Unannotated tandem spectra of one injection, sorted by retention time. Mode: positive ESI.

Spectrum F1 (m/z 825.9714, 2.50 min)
mass,relative abundance
219.0786,78
245.8664,75
245.9040,67
263.8743,69
307.9201,66
316.0019,73
337.1147,52
337.8978,91
339.1944,73
349.1585,42
357.8997,60
368.9812,40
407.0284,100
413.9420,70
425.9007,73
448.9679,51
450.9679,57
452.8941,51
467.9270,61
469.8574,49
469.9107,54
481.8731,73
571.2368,40
575.1830,51
581.8602,69
665.9429,51
693.7700,52
694.9100,72

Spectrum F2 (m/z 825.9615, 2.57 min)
mass,relative abundance
195.0818,53
228.8832,48
236.9466,59
245.9004,100
245.9413,33
259.9148,52
287.9499,37
317.9198,42
319.9338,68
335.9074,82
337.1194,44
338.8544,51
358.8794,40
419.2166,57
428.1371,45
503.1536,33
583.9402,61
625.1400,42
631.2110,66
633.0641,37
683.0095,39
693.9368,61
694.8428,56
695.9528,33
695.9965,47
790.0237,41
821.9998,47
822.9208,48

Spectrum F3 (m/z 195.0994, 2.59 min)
mass,relative abundance
189.9947,16
191.9641,10
195.0968,100

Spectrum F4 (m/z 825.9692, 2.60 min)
mass,relative abundance
217.9898,5
228.9115,13
245.9318,4
307.8966,12
369.9341,14
407.0270,9
455.7646,10
504.8893,4
511.3101,5
561.9330,10
577.9546,5
581.9496,11
582.2216,6
583.8987,8
593.1924,10
602.0997,6
613.0321,4
628.9108,14
673.7687,9
673.9370,9
691.0228,9
692.3383,9
695.4211,9
731.3719,12
741.3281,8
783.9311,8
822.0191,11
825.9690,100

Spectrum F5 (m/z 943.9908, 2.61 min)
mass,relative abundance
197.1162,64
227.0374,27
330.7759,39
337.0887,100
415.1269,33
453.9421,37
454.9268,47
462.8196,30
466.3989,43
467.9118,16
485.2879,67
545.9703,59
548.7820,36
569.2634,25
584.9442,22
594.0347,21
664.9188,32
698.1275,46
769.3056,35
873.5016,20
901.9462,62
902.0223,44
903.0131,43

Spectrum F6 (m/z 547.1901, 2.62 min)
mass,relative abundance
166.0298,8
233.0389,7
233.0818,13
234.0655,10
234.0819,11
250.9096,9
276.9684,8
299.9374,11
320.9679,4
324.7762,6
336.9489,6
337.0631,31
337.1089,100
338.0746,7
338.1180,9
338.8667,2
363.0946,9
376.0615,8
392.0599,8
408.8793,5
409.9755,6
412.9296,7
433.9039,11
433.9292,9
445.1451,8
500.9485,9
545.2504,8

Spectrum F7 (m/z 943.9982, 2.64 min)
mass,relative abundance
351.9469,8
385.0906,10
476.9593,6
510.8884,6
529.4611,5
575.1815,2
600.0696,7
639.9413,3
701.1923,5
836.9577,3
901.9645,7
902.0051,7
944.0004,100

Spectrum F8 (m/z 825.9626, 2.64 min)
mass,relative abundance
165.9235,9
229.8824,11
245.8965,10
247.8854,11
264.8536,12
303.8909,9
337.9158,9
353.9582,9
357.8873,12
371.0848,12
385.9437,3
390.0516,12
438.8204,7
453.9802,11
471.9492,10
483.0160,10
509.0872,14
581.8776,11
582.9311,8
604.0223,8
693.9450,16
694.9664,9
808.0350,6
823.0392,13
825.9696,100

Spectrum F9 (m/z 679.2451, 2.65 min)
mass,relative abundance
337.1049,56
338.1060,16
365.0267,3
365.1351,100
366.1357,26
367.1363,3

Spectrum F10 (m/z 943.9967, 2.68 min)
mass,relative abundance
305.1831,5
331.0145,2
337.0733,6
337.1178,6
338.9053,3
378.1243,6
424.4653,8
435.0549,2
469.0042,5
499.1752,4
512.8818,4
519.8315,2
565.9576,8
587.1639,4
642.3246,4
657.9241,4
677.8755,3
687.3235,6
867.8730,6
909.0021,3
944.0009,100

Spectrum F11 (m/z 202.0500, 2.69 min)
mass,relative abundance
135.1053,16
153.9376,13
158.9500,16
183.1321,19
195.9141,14
202.0473,100

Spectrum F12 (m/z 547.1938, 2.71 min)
mass,relative abundance
151.9726,12
231.0872,11
233.0778,13
235.0929,12
317.1805,17
334.0912,4
337.0453,32
337.1078,100
337.2048,18
338.1064,38
339.1129,32
357.2229,14
365.1404,19
388.7246,11
454.8864,12
509.9470,11
510.0300,6
530.3270,16

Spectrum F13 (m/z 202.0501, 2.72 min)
mass,relative abundance
113.9661,9
135.1106,11
165.1302,15
179.0061,12
202.0510,100

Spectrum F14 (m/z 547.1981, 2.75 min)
mass,relative abundance
115.9423,9
233.0509,5
233.0814,14
234.0893,7
249.0067,4
279.1549,7
295.9691,6
302.8983,4
307.2179,4
331.1782,12
334.8604,8
337.1028,100
338.0620,6
338.1184,8
342.8963,8
348.9649,5
349.2315,7
361.9406,10
365.1274,7
379.0563,5
395.8883,3
400.8459,8
432.9442,8
433.6966,3
444.9349,11
453.1093,6
494.9341,6
511.0383,4

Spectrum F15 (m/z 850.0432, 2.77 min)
mass,relative abundance
227.9363,13
233.0814,16
246.9142,12
299.9233,12
338.1100,12
358.9673,13
364.9520,13
399.0551,12
415.9110,16
451.9331,14
483.1694,17
500.8169,22
505.2126,22
507.1674,17
535.0555,15
535.9737,13
543.9631,16
551.4042,13
554.1284,15
563.6909,15
581.9766,17
603.9960,14
806.9144,23
807.9918,100
808.9382,31
808.9756,19
848.0141,13
848.1539,14

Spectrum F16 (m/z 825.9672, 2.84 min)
mass,relative abundance
216.9568,13
217.0721,10
219.0882,9
229.9178,14
238.9543,9
242.8742,12
245.8851,9
250.8492,9
263.8931,11
315.8925,14
343.9566,11
357.8851,9
359.8985,12
377.8681,14
378.8829,9
405.1362,11
427.1384,9
432.0948,17
450.9843,9
451.8866,11
471.9246,11
579.8584,9
583.8580,10
583.9325,10
673.8488,9
693.8795,20
713.9148,16
825.9600,100

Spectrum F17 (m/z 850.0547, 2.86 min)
mass,relative abundance
175.9892,8
218.9859,20
226.9541,9
246.9030,12
271.9262,9
307.9672,10
319.9365,10
328.9622,13
356.0634,9
402.9890,10
409.0385,9
412.9302,9
431.9431,16
451.9666,15
482.9867,12
504.0348,9
523.9542,10
563.9639,10
582.3047,8
638.3580,11
640.9016,12
675.8989,10
807.7753,8
807.8939,18
808.0048,100
808.9282,15
809.0173,14
847.9709,12

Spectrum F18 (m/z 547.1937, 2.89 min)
mass,relative abundance
115.9559,13
133.9767,14
232.9770,16
233.0727,9
247.9278,8
260.9274,4
267.9996,9
321.9272,15
330.9674,5
336.3135,9
336.8904,12
337.0183,10
337.1053,100
338.1139,14
338.1830,4
365.1350,9
476.0852,8
511.1573,3
525.9756,17
536.0156,12

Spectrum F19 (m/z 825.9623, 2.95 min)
mass,relative abundance
241.8739,53
259.0849,80
265.8977,51
266.8835,79
271.0464,79
271.8843,49
272.9402,46
284.8650,51
322.9760,79
337.0972,57
337.1141,64
357.8878,100
437.0408,51
450.8332,56
465.9520,73
467.8635,70
470.9174,63
478.7651,50
486.1206,49
508.8521,50
529.2686,86
559.9352,40
565.9537,59
583.7958,70
675.9069,91
693.9237,93
693.9858,53
805.9354,51

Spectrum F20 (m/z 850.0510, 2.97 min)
mass,relative abundance
232.9235,10
233.0764,13
246.8594,8
255.9291,9
359.9579,8
366.9847,9
387.0106,13
388.9667,14
441.1263,8
451.9608,9
495.9543,12
523.9213,11
553.9731,11
567.9506,10
583.8813,9
585.3065,8
590.8192,12
635.3488,8
675.9515,13
676.0119,16
695.9342,14
695.9728,11
762.9384,16
807.7052,9
807.9927,100
808.9741,15
809.9742,11
850.0466,34

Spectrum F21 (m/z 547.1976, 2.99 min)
mass,relative abundance
115.9581,6
133.9682,14
209.0359,7
222.9714,8
225.7956,6
231.1143,5
233.0844,24
247.9345,8
248.9138,6
250.9916,6
266.2026,8
280.8859,4
281.0041,5
284.1011,6
285.0577,6
337.0411,7
337.0986,100
338.1159,30
339.1119,9
357.2156,6
407.0629,10
411.0967,7
413.4534,3
430.9865,7
433.9370,6
435.2313,10
464.1715,8
509.4852,13

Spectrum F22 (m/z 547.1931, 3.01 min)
mass,relative abundance
79.0559,4
150.0594,10
173.0811,10
229.0689,10
233.0749,16
247.9404,6
277.1085,8
308.9482,6
336.9580,8
337.1056,100
338.1025,12
339.9461,4
343.1883,6
442.9001,4
448.9566,5
484.9872,12
495.9027,8

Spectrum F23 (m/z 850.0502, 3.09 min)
mass,relative abundance
236.9423,11
237.9700,14
245.9377,46
246.8737,20
246.9219,31
338.1011,21
338.9336,20
421.1086,22
432.9361,13
460.9732,10
481.9624,14
523.9151,13
536.0053,21
537.1121,15
541.2139,11
544.9272,12
621.1847,11
643.8546,21
653.1046,13
667.1224,10
675.9921,20
807.8378,49
807.9954,100
808.8511,21
808.9420,11
808.9942,30
847.9366,11
850.0555,47

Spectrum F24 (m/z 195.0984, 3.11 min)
mass,relative abundance
111.0246,5
133.0901,7
136.0238,7
153.9770,8
167.0134,10
177.1023,5
195.0964,100

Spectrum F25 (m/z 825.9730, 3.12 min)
mass,relative abundance
153.0042,20
240.9310,28
243.0917,22
245.8831,31
317.9757,25
321.9399,16
324.9379,21
336.9066,20
337.8893,19
337.9265,16
340.9126,16
341.1759,17
355.9153,22
377.9148,19
440.2336,19
471.8366,16
471.9017,19
514.9285,16
581.9483,22
659.3136,21
677.9641,25
693.8932,17
693.9440,39
713.7418,16
785.0867,16
789.9845,17
822.0239,15
825.9694,100

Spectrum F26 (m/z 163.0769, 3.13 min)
mass,relative abundance
105.0238,23
114.0377,14
122.0210,26
139.9840,23
163.0778,100

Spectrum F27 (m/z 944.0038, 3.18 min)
mass,relative abundance
337.1133,60
338.1163,38
349.1262,100
365.1178,46
441.1418,40
490.2477,35
518.1393,87
531.2114,60
534.9161,31
563.9661,78
585.0871,37
592.9506,37
612.7998,19
628.9417,57
646.7581,66
652.0447,34
657.9350,38
666.9652,43
678.0010,57
883.1974,32
901.9626,49

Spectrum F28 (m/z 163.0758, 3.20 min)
mass,relative abundance
105.0349,24
154.9853,6
163.0733,100

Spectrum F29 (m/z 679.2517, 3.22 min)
mass,relative abundance
337.1020,50
338.1077,11
339.1076,3
365.0382,3
365.1346,100
366.0626,2
366.1396,30
367.1436,5

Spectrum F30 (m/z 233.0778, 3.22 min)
mass,relative abundance
105.0277,12
113.9855,12
233.0747,100

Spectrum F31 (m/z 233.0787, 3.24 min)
mass,relative abundance
117.4660,4
173.1129,12
233.0755,100

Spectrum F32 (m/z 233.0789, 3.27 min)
mass,relative abundance
105.0404,85
137.0986,100
142.0960,51
155.9833,28
179.1121,68

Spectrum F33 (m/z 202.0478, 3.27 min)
mass,relative abundance
114.0272,12
165.0272,11
202.0477,100

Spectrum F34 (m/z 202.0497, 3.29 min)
mass,relative abundance
165.1322,100

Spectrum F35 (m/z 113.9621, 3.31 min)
mass,relative abundance
86.0643,73
111.0014,100

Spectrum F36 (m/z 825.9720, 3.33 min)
mass,relative abundance
228.9123,11
235.0941,9
243.9018,13
246.9183,9
247.8971,12
263.9138,15
266.8809,8
317.8900,8
336.8741,14
337.9281,11
366.1171,12
381.0317,13
406.9153,8
418.0391,10
449.1326,10
469.9185,10
471.9078,9
474.8703,9
510.0499,10
567.3602,7
581.9263,11
675.9603,7
692.0784,9
693.9675,10
694.9480,9
695.9529,13
823.0237,11
825.9744,100

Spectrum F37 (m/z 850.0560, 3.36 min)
mass,relative abundance
228.9177,25
245.9436,20
248.9123,14
254.9640,15
281.8070,15
298.9117,18
299.9529,22
319.9349,16
326.0905,33
339.9781,19
404.9576,14
451.7245,21
451.9430,16
467.1556,16
495.9630,21
524.9496,15
551.0352,14
563.9634,31
583.9667,18
635.9810,17
676.9688,20
694.0272,15
757.0806,17
789.7665,17
807.9265,83
807.9944,100
808.9534,18
809.9491,15

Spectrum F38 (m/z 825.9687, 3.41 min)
mass,relative abundance
183.9162,59
228.9039,42
229.9376,57
240.0790,41
245.8864,59
246.9211,46
263.9087,46
285.8786,44
303.8050,43
313.0963,57
337.2412,40
355.8586,45
408.0458,31
441.1131,48
453.1277,41
513.1251,51
562.9697,38
581.9394,100
620.7427,43
648.2854,34
690.1692,45
693.9201,78
693.9604,89
711.9517,49
790.9972,53
816.3421,33
821.9927,70
822.9737,42

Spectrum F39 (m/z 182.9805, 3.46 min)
mass,relative abundance
93.0682,12
97.9644,28
98.1073,26
113.9618,27
115.9606,22
116.9785,25
141.9705,20
144.9614,19
159.9361,18
159.9699,100
177.9886,21

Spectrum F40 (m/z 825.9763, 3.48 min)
mass,relative abundance
215.9768,9
219.0930,10
229.9301,12
230.9282,13
245.8776,10
266.8900,10
280.8808,10
337.0862,12
401.9640,9
411.9540,11
443.1657,7
453.1510,10
469.8806,13
469.9237,8
471.8558,10
492.1208,9
522.0270,7
550.2657,12
561.9017,10
577.1415,7
581.9386,7
656.7581,7
686.1165,11
688.1344,9
695.9337,15
711.9571,9
823.0212,8
825.9739,100

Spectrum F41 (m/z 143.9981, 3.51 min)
mass,relative abundance
79.0227,29
117.9762,22
121.9661,39
122.0013,24
122.0224,100

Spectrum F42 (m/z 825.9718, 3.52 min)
mass,relative abundance
245.8897,100
274.9384,40
280.9902,56
335.8815,43
338.9119,34
340.8437,32
351.1979,43
380.8363,66
384.7537,41
465.0489,36
469.9292,57
470.9067,87
471.9164,43
482.9108,25
503.4150,35
541.1863,38
545.1977,28
561.8132,39
563.9232,28
574.9225,38
582.8557,37
582.8858,34
583.9275,26
631.1981,28
693.9438,59
756.0113,34
790.1553,59
823.4427,31

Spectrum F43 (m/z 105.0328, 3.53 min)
mass,relative abundance
105.0329,100

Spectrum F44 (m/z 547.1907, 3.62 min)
mass,relative abundance
115.9596,21
131.9731,13
133.9591,8
133.9763,18
202.0310,8
221.9558,8
233.0527,26
237.0392,12
246.9230,10
247.9374,10
250.0291,11
250.9072,26
255.0313,10
287.0371,15
337.1063,100
337.3742,7
338.0355,7
338.1130,19
367.1320,8
370.9742,12
436.0803,9
474.9090,14
508.8936,13
510.0198,12
526.9823,19
527.4946,10
530.9590,19
531.1191,7

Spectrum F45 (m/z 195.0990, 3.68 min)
mass,relative abundance
88.0321,40
135.0386,100
170.9432,85

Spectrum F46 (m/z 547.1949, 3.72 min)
mass,relative abundance
133.9697,9
196.0949,10
224.9406,6
233.0901,13
234.0136,8
234.1482,10
247.9495,6
263.1725,7
263.2081,11
264.9083,9
301.0796,7
315.1028,9
324.1296,8
334.2510,7
336.9886,6
337.1009,100
338.0913,7
339.8773,8
361.8821,6
369.1823,6
379.0421,7
453.9157,11
463.1068,10
475.8120,9
490.7447,10
527.0026,9
539.0076,13
543.9512,6

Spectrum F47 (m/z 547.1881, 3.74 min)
mass,relative abundance
133.9705,13
215.0200,13
229.9014,8
233.0464,5
233.0777,9
234.0741,10
236.1289,10
241.0304,7
250.9106,7
253.1289,13
334.0957,5
337.0206,12
337.0926,100
337.3420,7
337.7931,4
337.9034,5
338.1071,34
339.1088,21
339.2265,7
354.8247,15
453.9472,11
461.1160,11
481.4944,19
513.1896,12
533.4863,12

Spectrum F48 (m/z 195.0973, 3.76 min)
mass,relative abundance
135.0412,82
137.1280,55
171.9681,100
174.1384,82

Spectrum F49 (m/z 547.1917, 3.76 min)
mass,relative abundance
115.9603,15
131.9793,17
136.1645,6
151.9587,16
166.9432,17
232.9070,11
233.0281,10
233.0724,25
234.0620,11
256.0483,10
258.9863,7
264.2147,10
264.2957,15
301.0061,13
306.2740,3
337.0529,31
337.0969,100
338.1015,43
338.3498,5
341.1807,9
342.8974,14
379.0044,10
422.8321,9
466.3367,14
474.9419,12
513.6038,7

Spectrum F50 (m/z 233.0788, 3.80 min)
mass,relative abundance
105.0269,11
145.0291,6
156.1160,11
175.0981,10
197.0214,8
216.0074,5
228.9385,4
233.0821,100

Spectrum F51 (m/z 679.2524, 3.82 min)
mass,relative abundance
337.0325,4
337.1038,54
338.1054,9
365.1360,100
366.1418,21
367.1447,4

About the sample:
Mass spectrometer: maXis
Study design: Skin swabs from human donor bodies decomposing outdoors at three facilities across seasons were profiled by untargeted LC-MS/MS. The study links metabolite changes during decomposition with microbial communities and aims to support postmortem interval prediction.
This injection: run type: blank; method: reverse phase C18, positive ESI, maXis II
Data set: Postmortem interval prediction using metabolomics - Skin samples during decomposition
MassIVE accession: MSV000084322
